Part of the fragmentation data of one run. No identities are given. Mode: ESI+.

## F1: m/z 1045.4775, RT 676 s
'773.515' '100'
'774.523' '47'
'999.458' '21'
'1000.467' '21'
'747.501' '16'
'1043.623' '16'
'226.948' '15'
'795.497' '13'
'775.524' '11'
'1001.452' '11'
'241.135' '10'
'522.621' '10'
'1042.840' '10'
'312.944' '9'

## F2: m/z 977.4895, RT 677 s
'773.518' '100'
'774.518' '47'
'931.467' '29'
'494.566' '18'
'932.472' '18'
'775.527' '18'
'495.291' '17'
'975.666' '16'
'496.301' '14'
'559.284' '14'
'973.663' '13'
'977.493' '11'
'747.496' '11'
'776.520' '10'

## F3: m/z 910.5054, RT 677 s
'773.519' '100'
'774.517' '66'
'775.520' '18'
'747.498' '15'
'495.298' '14'
'748.494' '9'
'494.564' '9'
'519.295' '8'
'776.543' '8'
'906.663' '7'
'752.481' '7'
'522.590' '6'
'496.300' '6'
'520.291' '6'

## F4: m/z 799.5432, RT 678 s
'799.533' '100'
'521.307' '11'
'519.296' '10'
'522.312' '8'
'797.519' '6'
'337.274' '2'
'263.240' '2'
'499.330' '2'
'335.258' '2'
'495.306' '2'
'795.848' '2'
'635.457' '2'
'795.556' '2'
'521.394' '2'

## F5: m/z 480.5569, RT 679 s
'480.551' '100'
'478.253' '7'
'256.307' '5'
'447.823' '5'
'189.017' '5'
'226.254' '5'
'223.092' '5'
'240.160' '5'
'418.255' '5'
'417.262' '4'
'478.206' '4'
'478.537' '4'
'209.233' '4'
'291.158' '4'

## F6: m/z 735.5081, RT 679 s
'735.503' '100'
'507.297' '17'
'469.279' '17'
'732.583' '14'
'211.203' '13'
'494.565' '13'
'733.843' '11'
'226.955' '9'
'733.538' '9'
'669.478' '9'
'733.801' '9'
'733.234' '9'
'508.294' '8'
'382.319' '8'

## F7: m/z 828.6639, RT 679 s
'283.265' '100'
'826.657' '53'
'748.514' '41'
'359.253' '39'
'825.540' '39'
'747.505' '36'
'826.533' '36'
'293.253' '34'
'720.381' '34'
'495.570' '33'
'494.560' '30'
'803.760' '30'
'275.819' '29'
'825.587' '29'

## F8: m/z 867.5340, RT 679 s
'799.533' '100'
'800.538' '44'
'801.534' '18'
'521.306' '12'
'865.598' '7'
'802.539' '6'
'519.293' '5'

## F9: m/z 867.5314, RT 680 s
'799.531' '100'
'800.533' '67'
'801.536' '15'
'521.308' '11'
'519.292' '10'
'259.079' '7'
'520.295' '6'
'821.510' '5'
'802.541' '5'
'522.312' '5'
'560.289' '4'
'865.607' '4'

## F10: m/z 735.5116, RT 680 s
'469.281' '100'
'494.563' '71'
'732.503' '58'
'495.564' '56'
'470.270' '42'
'507.286' '39'
'621.349' '33'
'663.526' '31'
'697.397' '30'
'698.477' '30'
'243.080' '29'
'557.349' '28'
'733.802' '28'
'229.219' '28'

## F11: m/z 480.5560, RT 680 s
'480.549' '100'
'314.349' '8'
'242.307' '7'
'305.856' '7'
'440.946' '7'
'435.261' '6'
'267.085' '6'
'308.929' '5'
'282.864' '5'
'242.285' '5'
'257.297' '5'
'395.118' '5'
'477.273' '5'
'478.529' '5'

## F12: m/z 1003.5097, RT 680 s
'799.527' '100'
'800.529' '31'
'957.491' '26'
'559.290' '19'
'521.299' '18'
'801.536' '18'
'1001.657' '12'
'822.502' '12'
'495.570' '12'
'259.074' '10'
'325.211' '10'
'868.486' '10'
'802.533' '10'
'960.828' '10'

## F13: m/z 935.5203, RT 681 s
'799.531' '100'
'800.532' '58'
'801.534' '23'
'521.303' '14'
'519.298' '10'
'802.545' '8'
'520.294' '6'
'931.630' '5'
'932.646' '5'
'933.149' '5'
'494.566' '4'
'629.237' '4'
'803.535' '4'

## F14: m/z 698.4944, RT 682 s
'226.955' '100'
'683.567' '51'
'669.482' '47'
'430.909' '46'
'147.094' '42'
'579.454' '42'
'696.506' '40'
'236.240' '40'
'534.463' '40'
'162.100' '39'
'695.483' '39'
'635.388' '36'
'692.995' '36'
'286.184' '35'

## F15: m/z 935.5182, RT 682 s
'799.533' '100'
'800.536' '43'
'801.531' '25'
'802.540' '11'
'519.290' '11'
'521.309' '8'
'932.719' '6'
'659.355' '6'
'933.739' '4'
'933.614' '4'
'933.656' '4'

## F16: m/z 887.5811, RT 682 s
'748.502' '100'
'747.498' '78'
'749.497' '47'
'885.618' '26'
'469.288' '22'
'631.331' '19'
'799.523' '19'
'494.563' '14'
'883.708' '12'
'278.152' '11'
'788.827' '11'
'884.628' '11'
'187.918' '11'
'748.683' '11'

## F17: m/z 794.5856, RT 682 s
'519.292' '100'
'521.307' '97'
'337.272' '42'
'335.258' '21'
'615.494' '17'
'499.321' '14'
'497.319' '13'
'203.048' '11'
'522.309' '11'
'520.297' '11'
'493.277' '10'
'185.039' '9'
'145.051' '9'
'309.251' '9'

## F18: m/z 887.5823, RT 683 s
'747.504' '100'
'748.507' '95'
'749.507' '56'
'469.281' '29'
'494.572' '23'
'885.620' '23'
'750.519' '22'
'470.287' '22'
'495.572' '22'
'520.293' '19'
'421.255' '19'
'632.342' '18'
'885.745' '18'
'193.125' '16'

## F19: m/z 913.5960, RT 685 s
'913.585' '100'
'747.498' '36'
'773.518' '26'
'774.516' '20'
'909.648' '16'
'495.574' '16'
'748.507' '14'
'911.639' '12'
'494.568' '11'
'910.581' '9'
'639.267' '9'
'522.597' '9'
'524.335' '8'
'775.516' '8'

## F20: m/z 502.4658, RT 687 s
'502.461' '100'
'226.951' '10'
'500.518' '9'
'500.436' '8'
'320.863' '8'
'286.239' '7'
'323.261' '6'
'158.969' '6'
'500.363' '6'
'184.890' '6'
'288.692' '6'
'353.303' '6'
'227.951' '5'
'321.874' '5'

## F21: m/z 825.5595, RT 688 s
'547.327' '100'
'519.291' '72'
'548.322' '32'
'283.267' '29'
'761.515' '26'
'762.517' '26'
'823.534' '24'
'822.588' '23'
'822.721' '19'
'336.256' '19'
'361.272' '18'
'791.193' '18'
'311.088' '18'
'821.573' '18'

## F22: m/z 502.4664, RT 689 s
'500.514' '100'
'158.966' '65'
'240.097' '50'
'500.301' '43'
'467.797' '42'
'318.999' '42'
'227.959' '41'
'321.870' '41'
'455.442' '41'
'468.296' '39'
'499.229' '39'
'328.025' '38'
'226.946' '36'
'434.299' '34'

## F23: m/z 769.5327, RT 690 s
'769.523' '100'
'495.299' '39'
'226.950' '25'
'698.483' '18'
'697.487' '17'
'498.903' '15'
'158.965' '14'
'566.887' '13'
'469.280' '12'
'519.293' '11'
'313.272' '11'
'699.479' '10'
'522.593' '10'
'518.281' '10'

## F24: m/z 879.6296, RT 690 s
'747.502' '100'
'748.501' '45'
'877.640' '38'
'876.657' '23'
'494.566' '21'
'226.955' '18'
'749.501' '16'
'232.913' '15'
'519.287' '15'
'799.521' '14'
'469.277' '13'
'875.641' '12'
'805.514' '11'
'606.530' '11'

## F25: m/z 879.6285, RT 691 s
'879.618' '100'
'747.504' '62'
'748.499' '24'
'877.621' '17'
'471.347' '13'
'524.830' '11'
'843.577' '10'
'469.270' '9'
'158.969' '9'
'877.575' '9'
'280.175' '9'
'283.261' '9'
'877.477' '9'
'437.495' '8'

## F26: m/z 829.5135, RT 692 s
'761.514' '100'
'697.484' '42'
'762.525' '27'
'469.292' '15'
'827.552' '15'
'763.528' '13'
'827.621' '12'
'825.542' '12'
'698.484' '11'
'826.561' '11'
'519.293' '10'
'226.952' '9'
'827.665' '9'
'483.297' '9'

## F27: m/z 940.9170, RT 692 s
'494.566' '100'
'495.570' '40'
'496.568' '11'
'937.594' '7'
'937.695' '7'
'938.703' '7'
'226.955' '6'
'938.600' '4'
'495.335' '4'

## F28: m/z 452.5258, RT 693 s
'452.521' '100'
'166.041' '7'
'235.142' '6'
'330.810' '6'
'216.918' '6'
'413.263' '6'
'352.806' '6'
'437.421' '6'
'135.003' '5'
'385.186' '5'
'178.988' '5'
'260.028' '5'
'385.239' '5'
'427.383' '5'

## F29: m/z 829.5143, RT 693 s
'761.519' '100'
'762.520' '88'
'827.617' '29'
'826.557' '28'
'697.483' '26'
'763.525' '25'
'825.552' '24'
'698.489' '20'
'247.201' '19'
'747.508' '18'
'827.552' '17'
'555.328' '16'
'827.687' '16'
'548.340' '16'

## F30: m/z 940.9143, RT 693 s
'494.565' '100'
'495.569' '31'
'226.956' '26'
'362.927' '20'
'659.357' '16'
'937.690' '16'
'683.362' '11'
'634.879' '10'
'660.360' '9'
'938.703' '9'
'499.920' '9'
'937.595' '9'
'124.884' '8'
'294.943' '8'

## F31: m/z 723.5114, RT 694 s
'723.503' '100'
'469.277' '12'
'495.296' '10'
'470.280' '5'
'441.244' '4'
'685.432' '3'
'721.486' '3'
'657.361' '3'
'686.434' '3'
'285.244' '2'
'494.559' '2'
'471.282' '2'
'226.952' '2'
'638.430' '2'

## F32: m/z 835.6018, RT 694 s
'835.592' '100'
'833.614' '79'
'773.520' '16'
'769.526' '14'
'226.952' '14'
'833.433' '12'
'697.483' '12'
'494.578' '9'
'702.866' '9'
'362.927' '8'
'566.893' '8'
'770.527' '8'
'704.405' '8'
'602.394' '6'

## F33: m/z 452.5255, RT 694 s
'452.522' '100'
'371.173' '12'
'450.195' '11'
'385.188' '11'
'260.023' '9'
'187.039' '9'
'243.943' '9'
'228.272' '8'
'450.323' '8'
'212.243' '8'
'190.984' '7'
'205.924' '7'
'416.259' '7'
'449.370' '7'

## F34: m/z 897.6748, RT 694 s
'897.663' '100'
'494.561' '19'
'761.517' '17'
'895.845' '14'
'895.741' '14'
'894.675' '12'
'522.596' '11'
'810.810' '11'
'894.545' '10'
'211.221' '10'
'764.503' '10'
'175.131' '9'
'895.587' '9'
'362.962' '9'

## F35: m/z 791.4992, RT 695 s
'723.503' '100'
'724.506' '32'
'788.531' '17'
'729.526' '13'
'730.534' '10'
'658.488' '10'
'725.504' '10'
'509.304' '9'
'495.295' '7'
'469.322' '7'
'494.570' '7'
'712.527' '7'
'469.278' '6'
'789.525' '6'

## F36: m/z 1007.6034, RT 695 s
'939.603' '100'
'940.608' '52'
'941.608' '30'
'226.954' '12'
'522.588' '10'
'683.349' '9'
'660.372' '9'
'1005.713' '9'
'523.586' '8'
'775.532' '7'
'540.869' '7'
'659.361' '7'
'800.538' '7'
'311.268' '7'

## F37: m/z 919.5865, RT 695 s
'919.577' '100'
'915.653' '36'
'916.656' '35'
'226.953' '30'
'917.578' '28'
'497.308' '26'
'640.269' '18'
'650.438' '18'
'788.531' '16'
'853.531' '14'
'917.652' '14'
'575.510' '14'
'906.818' '13'
'550.350' '13'

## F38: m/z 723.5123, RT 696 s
'723.502' '100'
'469.279' '15'
'495.295' '14'
'470.277' '6'
'311.258' '4'
'285.242' '4'
'496.294' '3'
'441.239' '3'
'721.467' '3'
'686.435' '2'
'211.204' '2'
'447.290' '2'
'685.434' '2'
'523.326' '2'

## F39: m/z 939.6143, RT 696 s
'939.602' '100'
'659.362' '14'
'683.362' '6'
'660.368' '5'
'494.564' '4'
'937.701' '4'
'684.369' '3'
'777.554' '3'
'313.274' '3'
'799.530' '2'
'778.562' '2'
'362.923' '2'
'661.372' '2'
'495.566' '2'

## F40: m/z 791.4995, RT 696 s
'723.503' '100'
'724.503' '55'
'725.510' '21'
'469.285' '19'
'788.532' '16'
'789.520' '13'
'787.531' '11'
'495.295' '10'
'729.527' '7'
'712.519' '6'
'693.512' '6'
'520.297' '5'
'745.500' '5'
'694.521' '5'

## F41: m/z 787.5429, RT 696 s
'723.501' '100'
'787.532' '60'
'724.501' '31'
'729.519' '19'
'469.274' '15'
'519.285' '12'
'509.315' '12'
'650.425' '10'
'725.500' '10'
'723.609' '10'
'325.277' '9'
'783.429' '8'
'784.451' '8'
'242.927' '8'

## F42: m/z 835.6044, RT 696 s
'833.612' '100'
'226.955' '36'
'430.914' '33'
'158.965' '22'
'697.505' '20'
'773.521' '16'
'769.540' '15'
'698.494' '15'
'634.876' '14'
'566.880' '13'
'770.564' '13'
'678.455' '12'
'301.222' '12'
'517.398' '12'

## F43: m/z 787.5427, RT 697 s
'723.505' '100'
'787.532' '33'
'724.509' '20'
'226.951' '20'
'509.317' '19'
'650.438' '16'
'729.537' '14'
'522.599' '14'
'785.622' '12'
'519.302' '10'
'510.318' '10'
'745.487' '10'
'496.301' '9'
'495.288' '9'

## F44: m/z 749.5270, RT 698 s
'749.518' '100'
'747.503' '48'
'709.382' '35'
'746.851' '26'
'495.294' '20'
'710.384' '15'
'747.852' '13'
'711.376' '13'
'494.568' '11'
'496.294' '10'
'311.260' '6'
'747.630' '5'
'203.050' '5'
'712.379' '5'

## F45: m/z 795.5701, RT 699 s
'795.566' '100'
'791.558' '51'
'729.539' '46'
'723.505' '43'
'724.507' '41'
'725.514' '30'
'469.281' '26'
'730.532' '23'
'165.112' '23'
'521.314' '23'
'522.302' '20'
'698.483' '19'
'793.581' '19'
'792.568' '18'

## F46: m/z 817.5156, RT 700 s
'749.515' '100'
'750.522' '51'
'495.291' '27'
'751.526' '26'
'752.531' '11'
'226.956' '9'
'494.568' '8'
'771.491' '8'
'469.276' '8'
'747.502' '8'
'748.503' '8'
'311.259' '7'
'814.560' '7'
'707.990' '7'

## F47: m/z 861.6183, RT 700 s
'861.607' '100'
'723.498' '32'
'724.506' '26'
'799.534' '18'
'859.629' '15'
'226.952' '13'
'859.687' '13'
'494.555' '13'
'796.556' '13'
'662.452' '13'
'857.591' '10'
'457.164' '9'
'253.165' '9'
'466.535' '8'

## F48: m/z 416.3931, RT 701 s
'395.230' '100'
'319.195' '90'
'351.215' '90'
'372.166' '90'
'414.280' '90'
'226.130' '88'
'393.768' '86'
'414.182' '84'
'228.079' '78'
'352.219' '78'
'348.164' '76'
'349.160' '75'
'404.412' '73'
'240.239' '61'

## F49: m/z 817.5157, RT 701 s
'749.513' '100'
'750.517' '36'
'751.520' '13'
'469.277' '11'
'521.308' '4'
'771.490' '4'

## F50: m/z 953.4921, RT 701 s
'749.515' '100'
'750.516' '45'
'907.470' '24'
'771.490' '15'
'226.951' '12'
'751.528' '11'
'908.482' '11'
'562.308' '9'
'521.312' '8'
'772.486' '8'
'470.288' '8'
'750.600' '8'
'561.297' '7'
'950.641' '7'

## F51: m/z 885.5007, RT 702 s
'749.513' '100'
'750.516' '41'
'751.521' '13'
'469.270' '10'
'494.560' '9'
'521.303' '6'
'495.565' '5'
'883.596' '5'

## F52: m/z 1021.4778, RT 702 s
'749.512' '100'
'750.513' '47'
'469.277' '22'
'975.463' '18'
'771.509' '11'
'839.468' '11'
'751.508' '10'
'976.458' '9'
'1019.691' '9'
'494.561' '9'
'281.069' '8'
'977.439' '7'
'373.236' '6'
'509.263' '6'

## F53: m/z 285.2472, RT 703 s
'95.085' '100'
'280.213' '72'
'214.063' '62'
'283.155' '51'
'229.214' '50'
'283.185' '49'
'135.053' '45'
'155.022' '45'
'203.084' '45'
'153.127' '44'
'267.188' '41'
'244.140' '40'
'211.204' '36'

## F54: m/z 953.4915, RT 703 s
'749.514' '100'
'750.516' '47'
'907.470' '27'
'751.520' '26'
'909.468' '18'
'259.080' '16'
'299.069' '15'
'521.304' '15'
'908.561' '14'
'226.953' '14'
'470.282' '14'
'469.274' '14'
'522.596' '13'
'561.293' '12'

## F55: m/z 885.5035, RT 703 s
'749.513' '100'
'750.515' '45'
'751.522' '13'
'469.277' '9'
'881.579' '5'
'752.522' '4'

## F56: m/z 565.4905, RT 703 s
'285.242' '100'
'337.271' '48'
'547.469' '30'
'286.246' '22'
'338.275' '15'
'548.473' '13'
'263.237' '9'
'362.928' '4'

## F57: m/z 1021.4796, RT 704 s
'749.511' '100'
'750.522' '41'
'975.449' '35'
'469.278' '18'
'751.519' '14'
'977.480' '14'
'839.477' '13'
'470.273' '12'
'494.575' '12'
'772.493' '12'
'976.441' '12'
'771.498' '11'
'1018.746' '11'
'1019.722' '10'

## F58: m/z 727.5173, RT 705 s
'285.242' '100'
'547.471' '83'
'685.436' '57'
'337.272' '38'
'725.527' '31'
'686.436' '29'
'724.506' '27'
'723.507' '26'
'286.244' '23'
'338.273' '22'
'709.525' '21'
'352.233' '18'
'663.431' '17'
'445.240' '16'

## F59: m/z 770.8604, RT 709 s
'566.891' '100'
'521.311' '92'
'495.294' '78'
'430.919' '67'
'498.900' '65'
'494.567' '56'
'226.954' '55'
'158.976' '51'
'362.925' '44'
'767.527' '44'
'158.960' '42'
'573.490' '38'
'737.230' '37'
'636.421' '37'

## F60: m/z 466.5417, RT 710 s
'466.535' '100'
'226.952' '3'
'242.282' '2'
'181.124' '2'
'294.938' '1'
'464.517' '1'
'265.964' '1'
'242.245' '1'
'463.280' '1'
'408.396' '1'
'463.795' '1'
'296.249' '1'
'270.304' '1'
'338.380' '1'

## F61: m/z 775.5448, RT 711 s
'775.536' '100'
'469.278' '11'
'547.324' '5'
'495.294' '5'
'470.283' '4'
'548.325' '3'
'521.309' '2'
'285.244' '2'
'496.299' '1'
'363.291' '1'
'773.548' '1'
'447.301' '1'
'522.310' '1'
'773.357' '1'

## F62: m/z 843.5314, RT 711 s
'775.534' '100'
'776.538' '38'
'777.540' '11'
'469.278' '8'
'797.510' '8'
'547.328' '6'
'521.316' '5'
'548.330' '4'

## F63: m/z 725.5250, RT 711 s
'725.516' '100'
'685.440' '41'
'723.505' '39'
'686.432' '16'
'469.279' '10'
'662.439' '9'
'131.840' '7'
'546.525' '7'
'591.387' '7'
'689.503' '7'
'369.401' '7'
'445.237' '6'
'319.227' '6'
'427.317' '6'

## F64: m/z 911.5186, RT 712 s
'775.535' '100'
'776.539' '42'
'777.537' '25'
'494.572' '10'
'547.331' '9'
'495.303' '9'
'469.279' '7'
'466.534' '7'
'226.953' '7'
'909.652' '7'
'778.549' '6'
'775.702' '5'
'523.605' '5'
'885.556' '5'

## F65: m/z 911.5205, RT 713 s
'775.533' '100'
'776.538' '52'
'777.537' '16'
'909.653' '12'
'469.279' '12'
'779.552' '6'
'226.954' '6'
'840.488' '5'
'908.583' '5'

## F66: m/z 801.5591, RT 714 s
'801.547' '100'
'521.311' '28'
'799.551' '16'
'799.615' '9'
'522.309' '9'
'799.661' '9'
'560.511' '9'
'798.609' '8'
'497.308' '8'
'522.587' '8'
'243.300' '6'
'337.272' '6'
'613.406' '6'
'127.041' '6'

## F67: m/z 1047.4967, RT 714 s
'775.533' '100'
'776.533' '42'
'1001.474' '22'
'777.539' '15'
'1002.485' '12'
'799.526' '12'
'1045.675' '11'
'797.514' '10'
'865.506' '9'
'226.950' '7'
'1020.624' '7'
'798.548' '7'
'1044.647' '6'
'522.312' '6'

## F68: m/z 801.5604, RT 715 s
'801.550' '100'
'799.562' '18'
'521.315' '16'
'798.608' '11'
'497.309' '8'
'337.271' '5'
'522.313' '5'
'269.118' '4'
'798.814' '4'
'435.267' '4'
'463.264' '3'
'175.152' '3'
'243.086' '3'
'316.163' '3'

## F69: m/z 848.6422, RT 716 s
'777.539' '100'
'776.538' '83'
'848.630' '79'
'778.542' '30'
'775.527' '23'
'499.318' '18'
'497.298' '13'
'845.606' '11'
'844.820' '9'
'844.609' '9'
'386.282' '8'
'797.514' '8'
'846.527' '8'
'779.526' '7'

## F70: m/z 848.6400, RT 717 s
'848.629' '100'
'776.536' '58'
'777.538' '19'
'778.542' '12'
'313.279' '9'
'367.231' '9'
'520.289' '9'
'323.213' '8'
'497.330' '8'
'846.250' '8'
'185.042' '8'
'260.086' '8'
'477.357' '8'
'201.076' '7'

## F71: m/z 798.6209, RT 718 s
'524.323' '100'
'523.330' '91'
'109.033' '84'
'618.516' '68'
'357.225' '66'
'107.089' '65'
'339.289' '61'
'796.345' '61'
'313.275' '55'
'692.624' '55'
'265.137' '54'
'340.297' '54'
'336.260' '52'
'421.462' '52'

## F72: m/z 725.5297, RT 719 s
'685.435' '100'
'686.436' '34'
'722.469' '24'
'723.499' '23'
'723.564' '18'
'371.030' '12'
'301.214' '11'
'687.437' '11'
'239.263' '10'
'189.115' '10'
'417.985' '9'
'580.380' '9'
'365.204' '9'
'428.345' '9'

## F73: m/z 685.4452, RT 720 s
'683.431' '100'
'676.422' '66'
'461.324' '63'
'682.122' '60'
'197.030' '52'
'301.066' '51'
'371.241' '49'
'602.517' '49'
'417.265' '48'
'613.502' '48'
'631.148' '48'
'489.918' '47'
'405.248' '45'
'406.371' '45'

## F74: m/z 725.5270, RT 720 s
'685.434' '100'
'686.438' '40'
'687.438' '12'
'725.518' '12'

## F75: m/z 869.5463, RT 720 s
'801.545' '100'
'802.555' '55'
'803.545' '21'
'867.581' '15'
'866.611' '14'
'524.341' '13'
'800.550' '12'
'737.510' '12'
'807.693' '12'
'299.070' '11'
'523.320' '11'
'823.525' '11'
'804.566' '10'
'520.293' '10'

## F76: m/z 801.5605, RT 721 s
'519.292' '100'
'523.325' '91'
'524.328' '40'
'520.292' '28'
'339.290' '27'
'136.112' '27'
'798.608' '22'
'137.108' '17'
'495.292' '16'
'640.510' '15'
'737.510' '15'
'521.304' '14'
'799.521' '13'
'243.084' '12'

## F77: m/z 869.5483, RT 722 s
'801.547' '100'
'802.543' '60'
'867.568' '23'
'869.557' '18'
'737.527' '17'
'803.557' '16'
'226.950' '14'
'738.517' '14'
'523.339' '12'
'865.642' '12'
'205.185' '11'
'262.222' '10'
'804.548' '9'
'799.555' '9'

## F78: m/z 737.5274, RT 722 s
'509.311' '100'
'469.275' '83'
'185.041' '70'
'735.487' '63'
'226.951' '54'
'203.058' '46'
'735.530' '43'
'285.244' '41'
'485.287' '40'
'560.590' '39'
'251.158' '38'
'520.787' '38'
'480.512' '36'
'495.594' '34'

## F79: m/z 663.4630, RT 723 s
'663.453' '100'
'495.265' '59'
'439.202' '52'
'607.391' '30'
'440.212' '28'
'496.270' '26'
'383.145' '21'
'384.142' '12'
'661.451' '11'
'497.276' '10'
'363.165' '10'
'552.337' '10'
'551.332' '9'
'608.409' '8'

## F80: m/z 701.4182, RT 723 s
'698.987' '100'
'430.913' '70'
'698.484' '51'
'158.964' '36'
'566.887' '33'
'603.001' '31'
'637.402' '30'
'362.929' '28'
'498.910' '27'
'636.489' '26'
'173.153' '24'
'265.059' '24'
'659.003' '24'
'699.488' '23'

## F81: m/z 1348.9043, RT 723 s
'685.437' '100'
'686.440' '43'
'687.441' '14'

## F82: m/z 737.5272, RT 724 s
'737.518' '100'
'469.281' '25'
'735.500' '19'
'470.295' '14'
'495.305' '13'
'211.206' '11'
'509.309' '11'
'510.307' '11'
'389.299' '10'
'733.549' '9'
'403.237' '9'
'430.917' '9'
'546.687' '9'
'579.499' '9'

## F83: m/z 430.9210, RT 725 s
'226.952' '100'
'158.965' '22'
'429.347' '10'
'159.042' '9'
'227.962' '8'
'294.941' '7'
'340.356' '7'
'320.868' '7'
'429.252' '7'
'362.931' '5'

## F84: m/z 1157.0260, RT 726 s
'494.567' '100'
'495.569' '42'
'226.951' '12'
'1157.016' '11'
'496.574' '11'
'797.525' '6'
'775.528' '6'
'362.931' '5'
'497.311' '5'

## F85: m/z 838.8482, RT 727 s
'775.536' '100'
'776.537' '26'
'226.953' '19'
'173.079' '13'
'519.299' '11'
'497.310' '11'
'566.892' '8'
'173.110' '7'
'228.964' '6'
'176.140' '5'
'685.430' '5'
'158.966' '5'
'362.930' '4'
'227.962' '4'

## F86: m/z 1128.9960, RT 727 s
'466.536' '100'
'467.538' '49'
'468.553' '9'
'430.921' '5'
'775.536' '5'
'1125.715' '4'

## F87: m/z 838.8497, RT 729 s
'775.708' '100'
'776.714' '17'
'497.419' '11'
'797.694' '9'
'227.003' '7'
'173.121' '6'
'299.141' '6'
'519.411' '6'
'498.422' '5'
'798.701' '5'
'635.020' '5'
'567.023' '4'
'703.018' '4'

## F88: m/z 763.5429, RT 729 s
'663.596' '100'
'728.696' '92'
'159.002' '90'
'686.596' '82'
'664.601' '76'
'469.376' '69'
'607.534' '60'
'675.272' '59'
'437.331' '52'
'425.214' '47'
'135.144' '45'
'277.244' '44'
'470.437' '44'
'523.707' '44'

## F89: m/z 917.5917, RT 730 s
'579.522' '100'
'916.066' '47'
'639.568' '44'
'607.526' '39'
'580.526' '35'
'565.497' '33'
'552.522' '31'
'521.494' '30'
'885.954' '30'
'640.573' '26'
'566.508' '26'
'606.521' '23'
'799.912' '21'
'608.530' '20'

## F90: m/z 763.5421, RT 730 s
'484.509' '100'
'483.514' '89'
'694.776' '70'
'522.826' '66'
'535.554' '52'
'685.744' '52'
'522.553' '51'
'521.543' '45'
'271.199' '44'
'497.539' '43'
'483.684' '40'
'761.917' '39'
'538.577' '37'
'412.115' '36'

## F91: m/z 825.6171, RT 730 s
'723.856' '100'
'763.878' '87'
'227.054' '84'
'823.913' '80'
'162.202' '73'
'163.199' '72'
'623.671' '61'
'159.176' '54'
'570.733' '53'
'765.198' '49'
'685.748' '46'
'686.747' '44'
'342.329' '41'
'419.513' '41'

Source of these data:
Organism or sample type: Cyanobacteria
Instrument: maXis
Preparation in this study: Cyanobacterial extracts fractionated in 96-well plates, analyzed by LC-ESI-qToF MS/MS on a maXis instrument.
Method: LC-ESI-qToF MS/MS, maXis
Study: Cyanobacteria
